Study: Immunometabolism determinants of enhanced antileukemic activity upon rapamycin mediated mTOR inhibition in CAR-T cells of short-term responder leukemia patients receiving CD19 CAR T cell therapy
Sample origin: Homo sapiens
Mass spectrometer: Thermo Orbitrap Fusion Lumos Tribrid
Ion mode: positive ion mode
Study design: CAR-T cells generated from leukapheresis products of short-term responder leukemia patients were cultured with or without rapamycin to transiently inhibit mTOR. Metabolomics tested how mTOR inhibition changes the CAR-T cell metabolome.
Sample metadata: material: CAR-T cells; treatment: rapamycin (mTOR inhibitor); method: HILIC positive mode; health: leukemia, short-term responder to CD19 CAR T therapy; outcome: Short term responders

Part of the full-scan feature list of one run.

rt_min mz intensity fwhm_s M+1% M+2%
6.08 103.1310 7.6e5 6 - -
6.08 674.5116 3.1e5 20 - -
6.09 772.5831 9.2e5 25 - -
6.09 599.5036 2.8e5 12 - -
6.11 177.1387 4.5e5 56 - -
6.11 92.0369 4.3e5 399 - -
6.11 709.5471 2.3e5 10 - -
6.11 238.1915 1.7e5 38 - -
6.11 445.1198 1.6e5 9 - -
6.11 631.5653 1.5e5 21 - -
6.11 254.1751 1.2e5 37 - -
6.12 111.0552 9.8e5 4 - -
6.12 154.1226 1.5e5 10 - -
6.12 108.0807 1.4e5 29 - -
6.12 109.0648 1.4e5 71 - -
6.12 675.5146 1.3e5 20 - -
6.13 741.5254 7.1e5 16 - -
6.14 629.5499 2.6e5 17 - -
6.14 123.1168 1.9e5 25 - -
6.14 600.5069 1.4e5 7 - -
6.14 105.0698 1.3e5 15 - -
6.15 732.5893 3.0e5 16 55 -
6.15 78.5040 2.3e5 10 - -
6.15 512.4158 1.2e5 16 - -
6.16 165.9829 1.4e5 20 - -
6.16 432.2381 1.4e5 12 - -
6.16 155.1066 1.3e5 21 - -
6.16 754.5727 1.2e5 10 - -
6.18 773.5874 5.2e5 15 - -
6.18 264.1013 4.2e5 25 - -
6.18 744.5929 1.3e5 5 - -
6.19 271.0144 5.0e5 66 - -
6.20 144.9890 3.9e5 2 - -
6.21 115.0753 1.7e5 33 - -
6.21 137.0709 1.2e5 29 - -
6.22 676.5267 2.5e5 14 - -
6.22 738.5063 1.2e5 11 - -
6.22 139.0502 1.2e5 42 - -
6.23 183.1017 1.4e5 13 - -
6.23 218.2115 1.3e5 25 - -
6.23 141.1022 1.2e5 14 - -
6.24 99.0553 4.0e5 56 - -
6.24 272.1504 1.9e5 43 - -
6.24 119.0855 1.5e5 51 - -
6.24 678.5408 1.4e5 17 - -
6.24 81.0699 1.3e5 78 - -
6.25 81.0447 7.9e5 10 - -
6.25 106.0862 3.1e5 81 - -
6.25 208.9986 1.5e5 51 - -
6.25 693.5272 1.3e5 18 - -
6.26 102.1305 4.7e5 7 - -
6.26 90.0549 4.4e5 43 - -
6.28 89.0597 1.2e5 52 - -
6.28 167.1066 1.2e5 23 - -
6.29 250.0253 3.7e5 73 - -
6.29 131.1624 2.5e5 118 - -
6.29 118.0321 2.4e5 26 - -
6.29 212.1282 1.3e5 29 - -
6.30 603.5350 7.8e5 21 - -
6.30 198.1852 1.2e5 26 - -
6.31 105.9535 6.7e5 66 - -
6.31 97.0760 5.3e5 6 - -
6.31 692.5224 3.3e5 12 - -
6.32 120.0807 6.1e5 18 - -
6.32 664.5278 5.1e5 12 47 23
6.32 704.5555 3.2e5 14 50 -
6.32 756.5530 1.3e5 11 - -
6.32 293.2226 1.3e5 17 - -
6.33 628.1948 1.5e5 38 59 -
6.33 563.5397 1.3e5 29 - -
6.34 743.5415 5.2e5 19 - -
6.34 107.0855 1.7e5 40 - -
6.34 764.5206 1.2e5 5 - -
6.35 605.5505 1.2e6 19 - -
6.35 111.0552 1.2e6 13 - -
6.35 165.1386 1.9e5 47 - -
6.35 153.0910 1.5e5 71 - -
6.35 82.9519 1.2e5 22 - -
6.36 81.0447 7.1e5 6 - -
6.36 604.5384 3.5e5 21 - -
6.36 293.1749 1.2e5 20 - -
6.37 742.5380 1.1e6 20 - -
6.37 144.9875 4.9e5 7 - -
6.37 270.2428 1.2e5 50 - -
6.38 748.5760 9.5e5 21 26 -
6.38 606.5541 6.0e5 19 - -
6.38 678.5069 4.9e5 10 44 -
6.38 231.1241 1.6e5 24 - -
6.38 429.0887 1.3e5 43 - -
6.39 200.1281 1.4e5 62 - -
6.40 120.0807 6.7e5 4 - -
6.40 144.9754 2.3e5 8 - -
6.40 258.2065 1.4e5 23 - -
6.41 121.9661 1.3e6 6 - -
6.41 97.0760 5.4e5 3 - -
6.41 607.5573 1.3e5 21 - -
6.42 388.2543 1.6e5 47 - -
6.42 321.3154 1.3e5 10 - -
6.42 432.2383 1.2e5 22 - -
6.42 430.3892 1.2e5 32 - -
